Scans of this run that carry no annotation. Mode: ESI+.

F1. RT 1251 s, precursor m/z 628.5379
strong (>30%): 583.5162
medium (5-30%): 460.4119 628.5373
weak (<5%): 140.1434 473.3835 486.4306 541.4780 542.4885 598.5394

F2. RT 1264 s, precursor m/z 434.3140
strong (>30%): 98.9838 124.9995 184.0730
medium (5-30%): 128.9534
weak (<5%): 105.0262 181.9581 193.8512 216.2297 244.7299 255.9825 280.7817 292.2175 322.7542

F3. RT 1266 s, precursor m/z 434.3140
strong (>30%): 184.0050 322.1735 323.0157 324.9091 375.2752 416.3371 417.2673
medium (5-30%): 124.9516 127.1389 235.1440 305.2598 321.0765 323.8869 344.1640 346.1440 348.8982 350.0084 371.2806 374.2857 376.0933 376.9533 388.3629 389.2881 393.2597 398.4078 399.4392 418.3557 425.9155

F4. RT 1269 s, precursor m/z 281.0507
strong (>30%): 245.2874 263.2244
medium (5-30%): 97.1167 111.1367 123.1235 125.1200 137.1054 166.8990 179.1755 193.0586 197.1942 207.1343 221.2411 225.2761 235.2930 246.2245
weak (<5%): 95.1055 109.0841 141.1000 153.1880 155.1558 165.1337 172.1309 177.2168 199.2072 205.2439 209.2030 253.2574

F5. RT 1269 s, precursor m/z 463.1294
strong (>30%): 103.0836 116.1470 128.9527 132.9548 203.9532 214.1879 298.8535 349.0826 393.9858 418.6502 423.2233

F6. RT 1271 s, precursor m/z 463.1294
strong (>30%): 444.4678 445.3664 446.1574
medium (5-30%): 195.0788 197.0146 209.2556 220.9755 255.1714 304.1876 307.3240 335.2750 348.9545 363.2623 375.4073 385.3269 389.3593 401.1486 403.2286 403.9981 405.1383 407.3565 417.4203 418.3491 419.3825 420.3939 427.3930 431.4712 454.7960

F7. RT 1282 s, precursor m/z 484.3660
strong (>30%): 104.0433 105.0433 421.4042 423.2609 424.3589 466.4746 467.2731
medium (5-30%): 167.9452 177.1536 199.0049 239.1706 280.1823 317.1533 339.3516 345.0476 374.4229 379.4555 381.3460 399.2597 400.3543 407.3620 410.2838 426.2577 427.1672 449.4954 451.4219 465.8688 476.1162

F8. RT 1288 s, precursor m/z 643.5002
strong (>30%): 531.3756 643.5016
medium (5-30%): 445.3156 489.3786 557.4398
weak (<5%): 140.1076 178.1142 345.0161 377.2552 378.2632 402.0125 402.2667 409.2817 421.2051 444.9620 466.3782 466.4002 475.3124 482.2669 501.3777 504.8643 514.3837 556.2230 571.4630 587.4523 599.5402

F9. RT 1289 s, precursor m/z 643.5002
strong (>30%): 531.3784
medium (5-30%): 445.3141 557.4440
weak (<5%): 377.2534 378.2837 475.3759 482.3976 489.4492 490.4377 501.4588 514.4805 532.3914 558.5358 570.5464 583.2220 587.3911 613.5731 625.4882 626.4960

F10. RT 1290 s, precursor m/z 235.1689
strong (>30%): 179.1601 192.9913 217.1393
medium (5-30%): 97.1094 109.1138 111.0578 123.1098 135.0503 137.1447 146.9755 151.1761 165.1116 167.1096 175.1281 177.1341 180.0493 189.2247 190.1416 193.9113 199.0902 218.1170
weak (<5%): 81.0001 85.0458 99.0297 113.0759 145.1339 154.1103 161.0482

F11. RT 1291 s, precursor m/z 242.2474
strong (>30%): 182.1018 224.1595 225.1118
medium (5-30%): 89.1105 113.1120 119.0440 122.9715 127.8938 137.0598 141.1060 142.1812 144.8455 153.9909 159.0695 167.1587 169.2015 173.1318 179.1549 183.1359 184.0598 185.1238 194.9903 196.0903 200.0678 201.0886 206.1050 207.1128 226.2217

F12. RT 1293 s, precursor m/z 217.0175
strong (>30%): 154.9693 157.1126 173.1452 199.1548
medium (5-30%): 111.0324 119.0253 147.1467 158.0051 175.1558 176.0006 189.2156 200.1993
weak (<5%): 71.0273 87.9807 115.0201 129.0637 137.0432 140.0005 159.0524 174.1098 197.9391 211.1883

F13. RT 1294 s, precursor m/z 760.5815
strong (>30%): 184.0047 743.5121
medium (5-30%): 281.1429 282.1039 283.1103 431.2344 504.2351 505.1670 547.4993 606.7343 744.5976
weak (<5%): 299.0251 309.1660 341.2873 342.1142 353.3199 417.1235 429.1780 430.1923 503.3730 506.2617 575.7596 637.1492 650.4930 655.6664 699.2699 701.3792 702.7022

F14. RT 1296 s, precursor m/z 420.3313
strong (>30%): 171.0505 403.2383
medium (5-30%): 266.2162
weak (<5%): 267.2525

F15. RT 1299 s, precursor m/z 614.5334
strong (>30%): 475.4609 502.4377
medium (5-30%): 460.5254 501.4795 503.5479 596.4503 597.4824
weak (<5%): 140.1124 348.1180 359.2569 363.3742 389.3588 461.4301 474.8409 482.3723 513.5177 529.3983 533.3906 540.6768 542.6208 553.2937 554.4400 556.5881 595.0583 598.4166 599.4959 600.6151 605.9681

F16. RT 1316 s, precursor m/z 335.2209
strong (>30%): 85.0662 233.1267 277.2540 299.2445 317.2844
medium (5-30%): 107.0543 110.9994 123.1052 126.9715 139.0378 141.1138 148.9808 177.0886 179.1191 185.1970 195.0965 209.2231 217.1022 221.1388 223.1335 249.1851 255.2740 275.1525 289.2003 291.0440 293.0307 303.2580 316.2692

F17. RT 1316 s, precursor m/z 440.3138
strong (>30%): 266.2839 267.2878 268.2904 284.2956 286.3009 422.2921
medium (5-30%): 128.9538 140.0590 149.9229 155.0104 285.2972 366.2679 397.2699
weak (<5%): 197.7709 405.9028

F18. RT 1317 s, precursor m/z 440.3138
strong (>30%): 422.2910
medium (5-30%): 284.2397 286.3287 397.1896 423.3142
weak (<5%): 268.2763 285.2513 380.3940 420.2693 431.8001

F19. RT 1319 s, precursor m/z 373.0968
strong (>30%): 283.2628 284.2660
medium (5-30%): 128.9541 246.9586 268.9969 285.0098 287.0065 357.0674
weak (<5%): 132.9767 133.9963 199.8826 291.3603 301.0594 345.3033

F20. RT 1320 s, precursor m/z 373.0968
strong (>30%): 357.0479
medium (5-30%): 283.3018 284.2030 355.2869
weak (<5%): 233.1884 289.2026 313.1408 327.2903 328.3830 329.3787 331.1153 357.9332

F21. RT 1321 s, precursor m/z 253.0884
strong (>30%): 211.0600 235.1973
medium (5-30%): 109.1221 111.0910 123.0877 137.1434 151.1800 165.1772 175.0570 193.0836 195.1064 207.2256 217.1899 225.2543 236.2329
weak (<5%): 83.0551 85.0664 95.1151 112.0889 127.1241 139.1098 141.1157 155.1059 167.1539 171.2161 179.1960 189.2062 197.1807

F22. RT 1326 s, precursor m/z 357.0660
strong (>30%): 357.0670
medium (5-30%): 268.9959 285.0091 287.0064
weak (<5%): 120.9781 128.9531 139.0507 204.8856 256.0323 266.0500 266.9984 268.0003 286.0095 296.2938 341.0343

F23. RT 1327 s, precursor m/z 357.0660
strong (>30%): 268.9770 339.3542
medium (5-30%): 158.0497 215.2125 217.2574 267.0596 268.0257 283.1128 285.9602 286.9675 303.3365 321.2266 329.2983 338.1666 340.3223 341.0979 342.0496
weak (<5%): 140.9794 197.0866 205.2541 245.1439 281.1742 288.0827 293.1064 296.2047 301.3244 322.1222 328.3457

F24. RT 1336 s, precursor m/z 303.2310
strong (>30%): 201.0986
medium (5-30%): 202.0753 219.1382 285.2184
weak (<5%): 135.0524 148.9994 173.1131 177.1971 191.1318 205.0876 217.2269 220.1347 229.1383 247.2016 257.2401 286.1077

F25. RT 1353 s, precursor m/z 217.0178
strong (>30%): 155.0939 157.0514 173.1126 199.1677
medium (5-30%): 95.0867 111.0092 157.8979 161.1230 174.8341
weak (<5%): 82.0358 105.1202 113.9765 123.1567 129.0413 129.9267 137.0148 152.1170 170.1875 171.1884 177.1133 177.8479 183.1423 189.1475

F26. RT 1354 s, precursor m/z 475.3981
strong (>30%): 363.2623
medium (5-30%): 321.2108 322.3538 364.3723 419.2747 457.3724 459.3861 460.3736 461.4081
weak (<5%): 195.1128 198.0932 209.1406 239.1075 292.2271 376.3661 377.4062 389.6628 391.2075 401.3135 403.3839 404.3875 415.2950 416.1958 417.2184 430.7571 433.4226 439.4085 458.3260

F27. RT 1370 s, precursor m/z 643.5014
strong (>30%): 490.4091 531.4059 557.5440
medium (5-30%): 378.2513 445.4093 460.5280 475.4594 501.5823 504.5043 587.5140 613.5962 615.6108 625.5303 626.4899
weak (<5%): 140.1521 323.2216 488.5314 489.5410 503.2922 516.4142 521.4702 529.8182 532.3015 556.7051 558.3940 569.7162 585.4905 634.6441

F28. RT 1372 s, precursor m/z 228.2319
strong (>30%): 87.9783 175.1420 186.1845 193.1304 210.2153 211.2141
medium (5-30%): 55.0508 85.0602 86.0879 103.1005 113.0065 130.0604 144.9292 151.1894 152.1012 153.0489 155.0895 167.1902 168.2142 170.1105 173.0392 182.1528 192.2327 198.1306 201.2533 202.0312 202.9835 213.2345

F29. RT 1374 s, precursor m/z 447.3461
strong (>30%): 141.0099 289.1661 429.4044 431.1576
medium (5-30%): 85.0966 99.0560 123.1207 153.0594 291.1196 293.3313 307.2048 323.2826 347.2915 364.7499 371.0961 373.3216 387.2954 389.3077 401.1252 403.7252 411.1696 430.3685
weak (<5%): 148.9010 314.2618 331.2005 345.0701 419.4218 439.3449

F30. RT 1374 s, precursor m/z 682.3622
strong (>30%): 581.2421 637.3033
medium (5-30%): 106.0807 224.1964 279.9038 386.1709 512.6735 525.1784
weak (<5%): 102.0146 205.1011 334.8749 425.1112 661.0801

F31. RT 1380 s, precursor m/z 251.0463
strong (>30%): 233.0963
medium (5-30%): 123.1229 127.0523 163.0968 166.1145 175.1382 179.1255 191.1321 193.1211 205.1185 209.1646 215.1430 219.2027 233.9853
weak (<5%): 59.0179 81.0329 111.0012 133.1661 141.1467 149.1757 151.1118 153.0340 167.0716 173.0998 177.1082 181.1467 191.9055 208.1006

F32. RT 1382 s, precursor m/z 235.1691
strong (>30%): 179.1534 193.0602 217.1865
medium (5-30%): 121.1114 128.9128 135.0865 137.1237 151.1089 153.1595 157.0816 161.0180 177.2079 189.2097
weak (<5%): 56.9922 81.0994 94.9498 103.0952 111.0997 112.0968 123.1135 127.1137 131.0813 138.0221 138.9749 162.1914 167.0813 199.2112 218.1093

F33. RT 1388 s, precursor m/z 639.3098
strong (>30%): 583.2474
medium (5-30%): 526.1829 527.1855 582.2443 639.3106
weak (<5%): 393.0839 394.0882 395.0914 510.3701 525.1740 594.4200

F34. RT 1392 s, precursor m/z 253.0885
strong (>30%): 193.0027 211.0464 235.1355
medium (5-30%): 59.0060 71.0906 97.1160 109.1335 127.1493 128.9417 137.0549 138.1203 141.1568 151.0530 165.0867 169.1207 175.0948 179.1464 194.9887 197.0996 217.1945 236.1253
weak (<5%): 81.0871 125.0875 139.1293 143.0563 156.9699 176.9915 221.2639

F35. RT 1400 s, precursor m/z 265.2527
strong (>30%): 247.2190
medium (5-30%): 137.0205 151.1472 163.1748 177.1919 206.1692 248.0814
weak (<5%): 69.0399 81.0826 95.0759 97.1307 111.1119 121.1156 123.1135 125.1578 127.1185 139.1144 153.0076 165.1492 169.1796 181.1696 191.1957 195.1469 205.1751 207.1832 209.2265 219.2048 229.1899

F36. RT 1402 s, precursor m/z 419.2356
strong (>30%): 221.1534 297.1572 401.3232
medium (5-30%): 117.0041 181.0588 193.1102 275.0687 345.2036 363.2372 402.4412
weak (<5%): 127.1279 134.9854 136.9026 151.1828 167.0588 205.0875 219.1254 221.9443 245.1476 293.2945 307.1635 323.2383 336.9608 341.2578 359.3319 364.2943 374.3139 383.3980

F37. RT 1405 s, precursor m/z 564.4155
strong (>30%): 480.4362 481.4413 508.4555
medium (5-30%): 509.4558 546.5039 547.4995
weak (<5%): 337.7641 363.4374 364.3598 378.9515 463.5594 479.1122 482.3200 504.4415 505.3509 506.5237 507.4581 514.1040 515.3112 519.3958 520.4713 521.3419 529.4926 535.6634 538.1842 543.3431 548.3724 556.6860

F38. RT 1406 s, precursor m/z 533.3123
strong (>30%): 515.4125 525.1093
medium (5-30%): 133.0278 363.1024 421.3423 424.3596 457.3713 470.1859 473.3463 474.1391 475.3560 491.5331 497.4199 516.3237 524.1831
weak (<5%): 245.0959 264.1810 295.1679 371.1372 417.4972 446.2677 447.4181 449.1220 453.3705 455.2703 488.4626 489.6638 518.4154

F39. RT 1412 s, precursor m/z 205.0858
strong (>30%): 135.0312 149.0304 163.0497 187.1301
medium (5-30%): 109.1139 115.9399 120.9017 146.9589 161.1914 162.0920 164.0027 165.1942 177.1124 186.0946 188.0031
weak (<5%): 62.9835 118.0600 158.9494

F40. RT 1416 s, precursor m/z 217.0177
strong (>30%): 155.0701 217.0177
medium (5-30%): 111.0436 173.0807
weak (<5%): 114.0908 129.1239 130.0319 130.9897 157.0974 175.1108 199.0961

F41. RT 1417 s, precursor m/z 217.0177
strong (>30%): 154.9660 157.0622 173.0446 199.0412
medium (5-30%): 111.0482 175.1325 189.2411 199.9431
weak (<5%): 69.0304 72.9463 89.1034 95.0347 97.9361 109.1040 115.1224 116.0896 123.1207 127.0566 129.9988 140.0791 158.0928 161.1097 172.0537 176.0381 181.9384 194.1086

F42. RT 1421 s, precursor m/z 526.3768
strong (>30%): 508.4243
medium (5-30%): 183.9699 509.4511 526.3717
weak (<5%): 184.9986 186.0328 441.2296 463.4553 465.3478 466.1950 481.4883 506.5131

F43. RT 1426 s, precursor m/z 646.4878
strong (>30%): 534.4270
medium (5-30%): 475.5154 492.4766 518.5317 541.4816 599.5535 628.5316 631.4332 632.5770
weak (<5%): 184.0418 225.9529 262.2477 429.3495 469.3812 487.6523 506.4886 517.3768 535.4198 542.4709 559.3444 561.2668 574.5231 586.6982 587.4536 600.6354 604.2701 629.5153 637.6296

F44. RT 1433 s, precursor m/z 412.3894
strong (>30%): 352.3345 394.3698
medium (5-30%): 367.3446 395.3354
weak (<5%): 148.1699 171.1274 193.1678 217.1692 256.2317 263.2053 267.2899 273.1212 301.2195 309.1820 313.2821 325.2726 327.0801 328.1645 333.2008 335.3467 350.3965 353.2751 355.2922 366.2741 368.7875 376.3138 377.4366 385.4175

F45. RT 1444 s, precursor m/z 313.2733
strong (>30%): 239.2173 257.2226 281.2989 295.2695
medium (5-30%): 80.9836 83.0648 95.1104 97.1106 109.1231 111.0786 123.0595 125.0856 137.1233 149.0465 165.1422 173.1411 189.1014 201.2128 207.1703 229.1709 235.2552 240.1627 253.2935 255.1756 267.2401 271.2740 277.2601 285.2934

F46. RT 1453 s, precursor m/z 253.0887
strong (>30%): 193.0661 211.0488 235.2477
medium (5-30%): 95.0965 137.0400 150.9137 195.1029 207.1225 217.2079 236.1855
weak (<5%): 71.0397 109.0492 110.1221 111.1235 113.0946 123.1511 127.0262 138.0854 169.0093 174.9825 178.2316 179.1269 183.0828 192.1349 196.2231 218.2370 224.7593 229.9427

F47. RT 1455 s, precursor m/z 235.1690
strong (>30%): 179.1977 193.0381 217.2346
medium (5-30%): 81.0910 109.0270 123.0441 135.0589 147.0930 148.9851 151.0461 161.0232 165.1610 177.2180 178.0390 180.1041 189.1775 199.2541 207.2589 218.1741 220.0327
weak (<5%): 118.9765 136.9373 157.1170 159.0337 163.1884 166.1777 174.2195 193.9547

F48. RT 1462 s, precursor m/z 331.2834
strong (>30%): 313.2663
medium (5-30%): 149.0793 177.1298 191.2163 195.0675 205.1174 253.1067 254.9811 271.2264 285.1827 287.1348 314.2573
weak (<5%): 157.1115 165.0407 185.1589 187.0699 189.1071 201.0996 215.0081 217.1767 247.1490 261.2747 272.2167 278.6893 289.2001 290.1921 295.1934 303.1697

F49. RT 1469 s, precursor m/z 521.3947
strong (>30%): 461.4026 503.3958 521.3966
medium (5-30%): 209.1105 265.0326 377.4483 433.4537 436.3160 439.2823 449.4510 462.3042 463.2829 465.5486 485.5325 494.7942 504.3535 505.2158 513.0680
weak (<5%): 181.0992 192.9901 205.2486 307.0215 349.4230 409.3357 417.2603 475.5260 476.4705 512.1137

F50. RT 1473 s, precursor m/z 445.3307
strong (>30%): 429.0646
medium (5-30%): 141.0731 287.2186 289.2698 307.2065 361.0803 427.3719 430.1687 437.1450
weak (<5%): 139.0774 148.9274 162.9301 167.0346 203.9576 238.2452 239.2543 253.2573 285.2809 301.3087 303.3283 341.0484 360.2352 385.3258 386.2158 387.2994 400.3085 406.0064 415.2652

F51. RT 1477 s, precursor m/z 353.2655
strong (>30%): 109.0356 123.0231 137.0224 151.0917 165.1234 191.1202 193.1501 317.3483 335.3157
medium (5-30%): 83.0927 95.1151 97.0455 111.0986 125.1300 127.0947 139.1358 149.0997 179.1209 205.1940 219.2003 233.2152 251.2023 261.2747 265.2469 291.2468 293.3307 326.3108 336.3746

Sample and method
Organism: Homo sapiens
Instrument: LTQ Orbitrap Velos
Treatment: mock infection
Time: 0 hours
Method: lipidomics, positive mode
Material: Calu-3 2B4 cells
Project: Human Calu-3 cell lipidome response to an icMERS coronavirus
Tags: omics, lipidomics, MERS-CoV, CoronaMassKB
